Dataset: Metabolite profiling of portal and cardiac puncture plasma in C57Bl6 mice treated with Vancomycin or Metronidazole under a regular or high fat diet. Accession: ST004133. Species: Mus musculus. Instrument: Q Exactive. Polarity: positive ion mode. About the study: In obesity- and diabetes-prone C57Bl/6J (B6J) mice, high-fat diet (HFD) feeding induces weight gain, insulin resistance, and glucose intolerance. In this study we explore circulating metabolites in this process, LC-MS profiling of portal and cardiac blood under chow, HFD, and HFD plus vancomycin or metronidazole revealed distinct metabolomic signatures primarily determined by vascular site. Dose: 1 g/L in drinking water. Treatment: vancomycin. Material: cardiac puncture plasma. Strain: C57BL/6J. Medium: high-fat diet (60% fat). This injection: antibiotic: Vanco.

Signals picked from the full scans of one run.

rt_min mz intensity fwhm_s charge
1.92 166.085 1.0e6 2 -
1.92 139.075 9.6e5 4 -
1.92 394.350 9.5e5 3 -
1.92 408.365 8.6e5 2 -
1.92 219.121 6.0e5 3 -
1.92 247.189 5.3e5 2 -
1.92 345.142 5.0e5 3 -
1.92 422.381 4.5e5 2 -
1.92 540.231 4.2e5 2 -
1.92 127.075 3.9e5 6 -
1.92 345.188 3.9e5 2 -
1.92 251.162 3.5e5 7 -
1.92 371.120 3.5e5 2 -
1.92 344.093 3.5e5 2 -
1.92 205.106 3.4e5 2 -
1.92 731.521 3.4e5 1 -
1.92 101.059 3.0e5 3 -
1.92 448.230 2.7e5 3 -
1.92 377.323 2.7e5 3 -
1.92 172.132 2.7e5 5 -
1.92 494.226 2.6e5 3 -
1.92 93.069 2.5e5 2 -
1.92 200.091 2.3e5 3 -
1.92 344.130 2.1e5 2 -
1.92 510.202 1.9e5 2 -
1.92 160.101 1.8e5 9 -
1.92 271.152 2.9e6 8 1
1.92 277.162 2.8e6 2 1
1.92 289.162 1.5e6 2 1
1.92 380.334 1.3e6 2 1
1.92 257.137 8.7e5 6 -
1.92 253.118 7.5e5 2 -
1.92 256.225 7.4e5 2 -
1.92 708.445 6.4e5 2 1
1.92 347.157 4.8e5 3 -
1.92 152.070 4.8e5 3 -
1.92 645.287 4.7e5 2 -
1.92 452.392 4.4e5 2 -
1.92 462.264 4.2e5 2 -
1.92 285.129 3.9e5 2 -
